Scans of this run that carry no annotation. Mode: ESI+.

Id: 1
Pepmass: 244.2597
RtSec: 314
x: [244.262,183.057,227.207,213.101,238.010,192.057,186.983,135.051,240.115,242.071,242.205,209.149,220.173,208.084,240.137,228.144,226.889,174.047]
ab: [999,216,168,165,152,140,134,131,131,131,128,107,107,104,67,61,37,27]

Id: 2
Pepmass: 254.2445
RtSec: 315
x: [254.246,237.185,194.126,195.198,224.240,227.060,214.009,163.074,236.235,171.085,219.211,103.073,225.249,252.136,217.911,224.154,226.826,136.060]
ab: [999,195,191,191,187,176,157,153,142,135,131,120,120,116,97,79,79,67]

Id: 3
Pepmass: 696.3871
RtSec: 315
x: [341.209,438.238,654.609,308.184,562.310,207.949,261.111,563.387,441.239,99.046,211.095,417.225,645.383,694.465,694.885,380.113,679.431,694.355]
ab: [999,811,796,782,753,738,738,724,710,681,681,666,666,666,666,652,652,652]

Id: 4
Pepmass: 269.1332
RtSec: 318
x: [269.135,267.154,158.965,157.041,235.166,213.101,95.081,254.277,135.050,217.153,133.882,155.101,254.250,238.207,209.125,267.294,255.991]
ab: [999,279,221,217,212,190,186,186,168,159,141,141,133,115,97,80,57]

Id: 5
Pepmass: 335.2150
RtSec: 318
x: [335.218,316.290,333.207,169.843,243.141,333.167,291.189,234.096,237.163,333.132,282.268,252.791,249.155,280.251,269.142,294.940,319.232,328.134]
ab: [999,143,114,110,105,103,87,83,83,83,81,74,71,71,69,65,63,63]

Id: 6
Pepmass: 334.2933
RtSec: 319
x: [334.297,141.128,326.162,129.071,129.866,298.276,111.084,243.104,197.149,226.161,280.895,316.278,317.173,330.211,202.135,185.912,280.259,290.805]
ab: [999,538,482,384,363,363,349,328,314,307,307,307,307,300,293,286,286,286]

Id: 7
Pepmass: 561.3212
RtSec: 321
x: [387.236,543.307,415.236,401.212,373.219,355.202,525.304,245.137,227.127,374.222,559.298,544.309,388.238,316.290,295.135,527.297,402.219,171.097]
ab: [999,978,729,640,632,421,396,371,362,341,316,312,303,278,261,257,228,219]

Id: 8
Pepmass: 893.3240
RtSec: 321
x: [177.054,356.127,355.109,139.076,247.070,444.170,178.062,183.084,149.065,318.976,117.033,247.048,381.165,119.081,122.038,288.298,891.300,191.071]
ab: [999,443,398,311,311,306,296,265,260,250,245,245,240,235,235,235,235,229]

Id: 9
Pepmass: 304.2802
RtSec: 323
x: [304.283,268.264,287.274,192.955,159.082,189.106,218.855,241.239,267.092,264.250,302.117,213.156,143.090,160.078,251.242,289.168,255.300,289.232]
ab: [999,365,181,175,171,165,158,155,152,149,149,145,142,139,139,139,136,129]

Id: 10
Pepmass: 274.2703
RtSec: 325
x: [256.262,274.274,217.082,239.123,238.248,153.095,226.260,243.131,234.184,265.117,95.083,233.110,155.103,165.922,219.140,237.181,225.070,224.237]
ab: [999,591,387,379,328,321,321,321,314,299,292,284,277,262,226,211,190,175]

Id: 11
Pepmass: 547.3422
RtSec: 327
x: [359.247,529.329,369.213,545.276,531.334,545.334,512.331,99.044,388.240,537.234,307.165,510.292,385.433,511.315,172.099,379.214,360.250,387.239]
ab: [999,770,663,595,557,526,503,465,457,442,435,435,427,419,412,381,374,374]

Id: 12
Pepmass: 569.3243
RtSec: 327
x: [569.326,567.272,567.319,567.353,269.185,104.080,397.231,410.215,565.781,558.250,414.134,191.143,553.272,125.093,163.115,293.197,566.326,567.520]
ab: [999,366,341,189,186,171,165,165,161,158,155,152,152,146,140,140,140,140]

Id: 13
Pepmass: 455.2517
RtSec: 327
x: [453.299,237.130,446.759,448.224,338.220,409.187,179.075,344.091,277.165,364.119,439.360,452.265,434.252,358.746,245.144,412.657,208.122,247.130]
ab: [999,854,854,810,767,753,738,738,666,637,637,637,622,608,594,594,579,579]

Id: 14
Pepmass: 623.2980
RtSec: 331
x: [623.300,113.910,204.044,124.998,588.410,343.194,151.077,334.205,612.315,197.049,603.296,520.017,538.373,560.759,621.417,269.028,283.164,401.257]
ab: [999,405,398,360,335,329,322,291,291,285,285,278,278,278,272,266,266,266]

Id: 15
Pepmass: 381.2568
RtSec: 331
x: [381.260,379.243,296.124,311.808,267.154,193.129,227.862,300.132,357.811,90.107,366.245,317.166,379.194,186.871,243.079,298.211,320.233,370.210]
ab: [999,295,251,220,216,207,207,194,194,189,185,180,180,167,163,163,163,163]

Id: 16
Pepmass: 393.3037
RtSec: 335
x: [121.081,173.103,268.268,169.138,125.974,209.964,222.067,329.224,359.236,238.029,309.216,323.128,156.075,295.221,377.267,126.055,333.212,391.236]
ab: [999,899,866,849,833,833,833,816,799,766,733,733,716,699,699,683,683,683]

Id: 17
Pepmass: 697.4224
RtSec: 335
x: [107.084,695.363,537.297,391.175,319.119,505.304,693.375,653.398,694.427,254.100,295.153,123.045,389.197,437.184,509.213,151.070,283.148,196.103]
ab: [999,871,857,771,742,742,728,714,685,671,656,628,628,628,628,614,614,599]

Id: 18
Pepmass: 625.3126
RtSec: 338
x: [625.316,623.336,123.049,227.142,356.912,622.360,145.129,253.149,189.112,225.118,437.223,591.330,329.224,547.984,116.055,229.153,351.156,219.786]
ab: [999,99,84,82,82,79,78,76,73,73,73,73,71,71,70,70,70,68]

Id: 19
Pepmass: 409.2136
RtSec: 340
x: [409.218,163.115,407.239,195.095,346.947,208.016,357.258,369.157,250.171,138.057,342.122,373.195,266.877,375.224,371.241,389.228,244.048,372.269]
ab: [999,414,368,315,309,302,302,289,276,263,256,256,250,243,230,230,217,210]

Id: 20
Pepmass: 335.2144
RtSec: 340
x: [335.219,333.199,314.146,98.040,201.093,245.833,321.320,333.193,271.905,178.091,316.228,185.091,195.103,271.167,139.065,222.177,319.215,317.205]
ab: [999,211,169,159,135,135,129,129,123,120,110,107,107,107,104,104,95,92]

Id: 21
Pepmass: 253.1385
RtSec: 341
x: [253.141,251.163,251.120,251.283,121.100,213.104,113.058,153.092,217.071,233.149,200.943,211.063,227.105,221.110,165.013,224.121,155.128,115.054]
ab: [999,126,80,75,63,63,62,61,58,58,56,56,56,55,53,53,52,51]

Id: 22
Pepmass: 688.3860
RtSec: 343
x: [344.314,685.377,685.433,267.118,688.390,345.313,415.150,671.385,207.106,676.865,310.270,337.092,200.182,467.205,686.113,308.290,332.921,364.004]
ab: [999,725,705,470,470,418,366,359,346,346,340,340,333,333,327,300,300,300]

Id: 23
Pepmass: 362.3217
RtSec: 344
x: [362.322,343.253,333.267,217.143,347.258,354.176,202.155,247.105,326.287,249.143,259.111,125.093,133.098,261.143,201.143,201.163,340.144,157.935]
ab: [999,693,486,406,393,393,340,326,306,300,300,293,286,286,280,280,280,273]

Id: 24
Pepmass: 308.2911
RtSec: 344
x: [308.295,109.100,273.191,99.083,278.276,275.160,286.207,306.193,133.070,290.161,155.104,157.078,275.838,237.041,239.074,151.114,194.123,247.127]
ab: [999,495,487,461,452,418,418,393,384,376,359,350,341,324,324,290,290,282]

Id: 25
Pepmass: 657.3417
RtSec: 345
x: [639.338,469.245,397.212,451.237,470.247,655.335,211.098,640.375,125.100,245.144,433.351,227.131,340.676,483.255,515.321,249.086,371.156,127.071]
ab: [999,955,893,725,699,610,530,495,469,469,460,451,451,451,451,442,442,433]

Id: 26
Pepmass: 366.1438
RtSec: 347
x: [366.140,323.098,325.109,105.047,303.194,231.076,244.988,193.082,234.157,243.961,327.151,211.107,303.371,309.255,262.038,275.137,172.065,364.180]
ab: [999,318,312,287,287,275,268,250,244,244,244,237,231,231,225,225,219,219]

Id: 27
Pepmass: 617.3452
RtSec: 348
x: [337.100,300.287,282.276,429.258,416.228,227.127,177.125,601.365,581.338,93.069,415.233,284.116,459.271,125.831,447.313,141.085,283.290,284.284]
ab: [999,974,796,598,549,537,450,450,395,358,345,339,333,302,296,290,290,284]

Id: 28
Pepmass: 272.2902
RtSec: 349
x: [153.144,270.322,135.112,217.191,249.208,138.041,163.155,149.056,251.078,199.133,229.065,253.215,233.152,151.055]
ab: [999,922,865,730,730,711,692,673,673,615,596,557,538,211]

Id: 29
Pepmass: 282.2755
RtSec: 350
x: [282.277,243.227,156.096,164.148,249.048,191.183,264.262,211.199,238.003,209.124,249.180,211.109,220.991,116.994,237.218,239.006]
ab: [999,267,246,240,214,208,208,203,192,176,171,166,144,134,85,37]

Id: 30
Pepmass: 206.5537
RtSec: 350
x: [195.044,104.953,196.038,105.034,137.058,178.996,149.058,147.981,160.986,101.922,149.078]
ab: [999,981,872,818,781,726,672,563,545,472,272]

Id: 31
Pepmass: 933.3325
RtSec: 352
x: [619.220,625.243,620.226,621.220,337.101,371.079,311.129,451.035,267.054,347.002,637.224,249.034,469.047,309.039,160.987,327.052,452.040,301.173]
ab: [999,523,429,404,326,320,272,172,166,139,123,119,116,114,111,111,96,89]

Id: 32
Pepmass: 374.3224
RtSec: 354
x: [374.325,255.230,372.324,149.058,213.962,127.080,233.068,308.335,267.160,269.093,256.226,269.269,244.073,109.060,312.937,166.847,170.944,313.998]
ab: [999,606,174,154,142,120,120,115,106,106,104,97,95,90,90,88,88,86]

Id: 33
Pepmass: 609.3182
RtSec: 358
x: [609.326,337.102,220.149,221.155,606.367,599.391,607.346,333.241,371.267,370.202,173.111,607.292,263.122,491.304,385.218,592.342,198.908,281.049]
ab: [999,709,438,438,406,387,367,335,329,316,297,297,284,284,277,271,258,258]

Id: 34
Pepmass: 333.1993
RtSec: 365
x: [307.921,271.206,276.171,205.179,115.075,168.956,331.223,203.064,225.048,197.151,267.156,149.060,272.196,315.261,85.054,193.012,231.032,241.161]
ab: [999,982,914,812,762,745,694,643,626,610,610,576,576,576,559,559,559,559]

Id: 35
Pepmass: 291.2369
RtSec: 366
x: [257.182,141.095,275.180,149.133,289.135,291.239,289.181,273.212]
ab: [999,980,961,730,673,673,500,250]

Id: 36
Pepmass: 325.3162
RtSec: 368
x: [325.320,281.301,285.271,238.133,296.291,282.295,259.201,307.173,307.248,239.221,115.075,187.148,191.060,123.078,212.132,241.109,323.205,125.106]
ab: [999,343,214,192,183,164,148,139,135,132,129,126,126,123,123,123,120,117]

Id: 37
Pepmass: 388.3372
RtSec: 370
x: [269.245,386.322,301.157,269.208,121.096,289.155,120.098,191.088,285.172,268.888,308.220,312.660,167.035,316.306,349.175,386.358,305.149,309.126]
ab: [999,343,313,303,264,239,229,229,224,219,219,219,214,214,209,204,199,194]

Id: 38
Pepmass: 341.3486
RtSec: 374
x: [341.351,296.296,125.898,241.192,339.239,327.244,297.302,105.032,281.198,307.269,125.095,162.119,271.002,151.104,222.120,281.900,191.032,106.050]
ab: [999,451,208,193,179,175,168,165,165,165,150,150,147,143,140,136,129,125]

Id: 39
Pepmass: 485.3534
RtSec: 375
x: [308.296,485.350,309.298,195.103,310.301,352.309,353.209,425.740,468.380,483.796,393.310,483.308,315.235,254.223,356.268,411.221,463.808,145.097]
ab: [999,538,299,251,190,178,174,170,170,170,162,162,158,150,150,150,150,146]

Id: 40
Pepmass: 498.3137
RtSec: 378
x: [279.123,478.326,326.053,125.113,236.149,463.255,171.100,325.177,283.087,341.230,138.010,289.228,314.216,326.269,495.354,495.835,328.898,415.194]
ab: [999,814,742,728,699,699,685,685,657,642,628,628,614,614,614,614,599,599]

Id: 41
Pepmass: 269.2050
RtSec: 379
x: [269.206,267.163,225.221,135.117,250.145,221.189,177.803,137.057,193.183,244.865,125.126,109.097,267.120,253.211,226.223,263.832,267.204,133.076]
ab: [999,316,308,221,200,183,179,175,175,162,158,154,154,150,146,129,125,96]

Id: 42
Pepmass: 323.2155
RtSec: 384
x: [323.215,257.857,305.305,290.059,303.108,321.237,105.069,135.119,110.071,117.070,209.021,279.220,147.111,225.154,303.218,284.157,309.370,215.073]
ab: [999,147,141,138,138,122,119,119,116,113,113,110,100,100,100,88,88,78]

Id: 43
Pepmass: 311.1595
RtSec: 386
x: [135.042,311.155,161.096,149.063,211.142,255.056,131.087,197.021,279.227,150.069,247.136,275.207,193.846,234.145,287.199,96.992,309.195,309.332]
ab: [999,633,465,427,359,351,336,320,313,290,290,290,282,282,282,275,267,259]

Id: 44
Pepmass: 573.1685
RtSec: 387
x: [573.169,193.045,191.079,279.156,459.275,281.162,297.042,365.156,149.024,171.116,341.065,494.688,193.068,233.073,399.191,371.213,521.274,385.090]
ab: [999,209,90,88,87,85,85,83,82,78,78,78,77,77,77,75,75,72]

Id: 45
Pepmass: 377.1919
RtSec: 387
x: [297.239,298.239,358.127,275.101,288.150,325.044,321.166,200.773,368.178,269.024,158.979,375.250,297.145,257.144,297.808,311.217,328.202,184.149]
ab: [999,190,67,61,60,58,49,48,45,44,43,43,42,41,40,39,39,36]

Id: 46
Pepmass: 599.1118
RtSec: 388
x: [599.116,365.143,399.176,455.156,597.378,342.906,531.411,372.161,425.260,473.282,424.279,467.166,295.128,299.263,397.252,583.389,375.046,293.175]
ab: [999,686,530,504,504,469,460,434,434,434,408,408,374,374,374,374,365,348]

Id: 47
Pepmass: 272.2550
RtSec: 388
x: [167.099,219.217,123.120,225.210,255.232,270.305,237.218,205.132,217.188,253.211,109.106]
ab: [999,978,895,874,854,832,687,624,541,520,458]

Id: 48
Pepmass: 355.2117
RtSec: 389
x: [107.070,353.342,105.033,163.068,331.305,123.078,246.254,331.188,125.017,213.104,262.183,353.235,94.059,317.258,187.027,235.132,229.029,147.113]
ab: [999,356,282,235,221,200,200,200,191,187,187,182,174,174,169,165,152,148]

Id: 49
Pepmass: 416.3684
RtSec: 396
x: [416.372,297.278,298.278,333.139,414.233,122.022,227.192,277.828,75.067,91.055,293.322,354.794,305.201,399.334,309.132,361.238,186.126,206.002]
ab: [999,488,119,106,75,72,69,69,66,66,65,65,64,64,61,61,60,60]

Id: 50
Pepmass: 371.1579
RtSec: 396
x: [283.257,355.323,275.798,251.085,328.218,335.155,257.151,324.331,153.161,331.199,260.870,346.198,227.051,139.126,249.240,260.045,369.126,369.172]
ab: [999,953,593,581,581,546,523,523,500,465,453,442,430,418,395,395,395,395]

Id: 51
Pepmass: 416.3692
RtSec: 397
x: [416.374,297.278,414.363,351.151,192.069,191.044,370.152,292.019,95.089,305.212,352.172,136.920,228.897,349.194,413.668,172.946,320.297,225.082]
ab: [999,325,153,115,98,96,79,78,72,72,72,67,67,66,64,63,63,61]

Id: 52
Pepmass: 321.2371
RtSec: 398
x: [321.238,137.012,278.177,319.230,314.161,305.215,123.113,251.117,153.071,155.824,175.141,140.104,319.091,174.129,266.228]
ab: [999,245,236,223,196,183,178,165,161,152,138,120,112,103,27]

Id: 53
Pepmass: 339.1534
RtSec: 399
x: [339.157,337.106,88.919,336.969,221.118,324.873,142.937,163.138,277.232,293.797,77.962,195.134,337.193,295.122,115.052,249.181,329.344,137.130]
ab: [999,616,169,155,149,141,138,132,132,132,121,121,118,115,113,113,113,110]

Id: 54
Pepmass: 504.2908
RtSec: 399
x: [504.291,307.162,283.257,266.091,402.135,501.812,353.091,484.753,284.265,352.161,485.337,179.099,239.148,441.804,298.228,185.096,343.239,502.293]
ab: [999,141,131,121,121,118,116,113,111,111,111,106,106,106,104,96,96,96]

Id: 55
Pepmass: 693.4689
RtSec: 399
x: [693.478,691.413,691.427,371.165,691.391,365.130,672.374,691.445,593.307,423.228,291.268,355.358,538.397,690.374,135.050,184.071,353.076,451.280]
ab: [999,244,237,222,212,181,178,175,169,144,140,140,140,140,137,137,137,137]

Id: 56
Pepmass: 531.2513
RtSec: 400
x: [531.256,529.321,529.626,311.211,529.248,338.234,427.299,498.250,217.147,97.065,216.913,449.214,371.227,411.222,156.938,265.056,165.083,265.238]
ab: [999,154,128,82,78,75,75,71,70,65,65,64,62,62,61,61,60,60]

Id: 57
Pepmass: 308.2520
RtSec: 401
x: [153.087,250.120,258.253,191.173,306.171,269.132,193.156]
ab: [999,833,795,777,703,684,611]

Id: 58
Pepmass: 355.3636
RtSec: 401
x: [355.365,353.352,324.323,309.342,353.182,219.751,116.139,120.069,195.142,105.028,123.082,313.124,326.326,264.755,260.751,291.189,296.162,314.290]
ab: [999,481,306,101,86,78,74,73,73,70,69,67,67,65,63,63,63,63]

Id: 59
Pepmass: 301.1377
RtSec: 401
x: [301.139,219.143,223.053,218.793,245.144,80.872,93.069,137.130,245.080,284.976,140.113,159.203,191.142,279.060,284.295,299.359,125.095,203.116]
ab: [999,99,99,89,89,83,83,83,83,83,75,75,75,75,75,74,72,72]

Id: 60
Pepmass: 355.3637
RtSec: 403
x: [355.366,324.325,353.350,316.819,118.026,282.288,116.145,331.305,129.076,338.329,353.267,248.113,339.352,348.190,353.220,163.026,258.132,313.291]
ab: [999,454,212,155,133,123,116,109,104,104,101,99,99,99,99,96,96,96]

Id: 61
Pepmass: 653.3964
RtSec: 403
x: [653.406,651.396,650.375,337.119,651.469,598.354,628.042,214.137,504.307,273.160,260.302,365.252,301.129,137.063,197.130,217.151,191.107,219.064]
ab: [999,484,388,371,270,266,262,253,236,214,209,209,196,188,188,188,183,183]

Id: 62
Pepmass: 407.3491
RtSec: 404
x: [407.354,398.261,405.261,140.965,279.187,366.794,386.211,223.062,392.057,231.100,246.226,237.891,331.217,324.327,365.141,392.337,346.302,347.306]
ab: [999,322,310,297,285,285,285,272,259,247,247,240,234,221,221,221,209,209]

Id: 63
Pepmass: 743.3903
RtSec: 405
x: [483.365,484.366,213.043,319.218,97.110,404.017,153.090,313.264,363.834,379.233,123.113,467.184,483.447,723.356,499.286,734.906,227.129,740.489]
ab: [999,147,108,103,101,101,95,95,93,93,91,91,91,89,87,87,85,85]

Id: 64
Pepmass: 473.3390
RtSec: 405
x: [473.345,157.071,471.254,407.320,105.067,185.093,365.301,453.332,454.235,251.123,471.327,297.173,454.287,441.261,437.311,140.965,307.277,264.231]
ab: [999,135,135,111,108,106,103,103,103,98,96,93,93,91,89,84,81,79]

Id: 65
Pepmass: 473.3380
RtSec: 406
x: [473.343,309.275,301.215,199.133,188.100,355.192,471.327,298.179,349.178,450.240,283.205,201.123,287.148,252.190,95.046,369.142,253.208,360.319]
ab: [999,285,225,184,174,174,171,168,168,161,158,148,148,144,141,134,131,131]

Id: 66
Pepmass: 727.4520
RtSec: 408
x: [727.459,641.349,663.336,365.137,723.490,463.249,724.379,479.237,582.841,725.388,287.166,329.192,559.416,112.144,95.050,331.166,536.232,724.428]
ab: [999,220,154,136,128,116,115,110,110,108,98,97,89,87,85,82,82,82]

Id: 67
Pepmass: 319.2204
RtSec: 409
x: [319.222,142.819,289.012,191.814,266.266,275.107,292.699,283.778,222.198,317.204,288.295,123.078,316.160]
ab: [999,82,58,55,55,53,50,47,45,44,36,23,18]

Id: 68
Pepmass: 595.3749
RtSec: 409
x: [595.380,510.287,509.270,517.371,243.118,518.388,250.158,385.272,383.243,200.100,552.643,156.072,227.120,177.088,193.079,233.886,290.238,564.360]
ab: [999,121,118,82,78,77,54,51,50,49,45,44,44,43,43,43,43,43]

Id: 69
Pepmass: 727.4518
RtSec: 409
x: [727.455,663.329,640.266,725.410,724.325,199.099,641.352,649.437,157.098,191.101,419.329,301.163,561.404,632.078,723.897,363.154,443.264,579.832]
ab: [999,711,293,267,254,250,241,241,228,215,215,211,211,211,211,202,202,202]

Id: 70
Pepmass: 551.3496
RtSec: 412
x: [551.354,548.325,549.343,549.307,111.035,341.176,215.087,227.054,483.307,97.957,456.070,331.166,520.312,529.359,199.085,489.862,243.125,315.187]
ab: [999,73,66,65,56,55,54,52,52,49,49,48,47,46,45,45,44,44]

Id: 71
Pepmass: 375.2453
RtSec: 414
x: [169.208,362.167,202.147,347.174,117.057,261.318,311.191,373.352,196.201,307.096,373.238,337.280,337.306,283.139,340.163,272.070,225.101,326.256]
ab: [999,810,741,724,706,689,689,689,655,655,655,637,620,603,603,586,568,568]

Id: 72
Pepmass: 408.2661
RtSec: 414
x: [408.272,267.269,318.217,239.164,331.352,283.176,262.171,175.113,386.270,298.033,324.701,328.233,384.696,337.196,183.117,388.237,406.254,272.172]
ab: [999,220,184,173,173,170,166,162,159,155,148,148,148,137,133,130,123,119]

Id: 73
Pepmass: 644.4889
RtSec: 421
x: [644.496,627.469,641.421,167.148,261.044,365.161,492.695,602.011,229.174,172.050,227.234,474.236,109.100,345.295,491.362,227.131,433.199,221.137]
ab: [999,457,181,161,158,147,147,147,144,138,138,138,135,135,135,133,133,130]

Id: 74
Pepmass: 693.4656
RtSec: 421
x: [693.474,337.097,691.388,227.066,427.172,491.080,319.164,530.413,363.254,385.183,455.301,691.878,140.982,561.380,606.272,97.100,349.268,359.165]
ab: [999,73,70,67,66,65,57,57,56,56,56,56,55,55,55,53,53,53]

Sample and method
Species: Homo sapiens
Acquired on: maXis
Study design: Skin swabs from many body sites of two healthy volunteers were analysed by LC-MS/MS to map the molecular composition of the skin surface in 3D. Beauty products used by the subjects and blanks are also included.
Sample: method: electrospray ionization (positive), C18 reverse phase, maXis Impact; material: skin swab; extract: ethanol-water (1:1); clinical group: healthy
Data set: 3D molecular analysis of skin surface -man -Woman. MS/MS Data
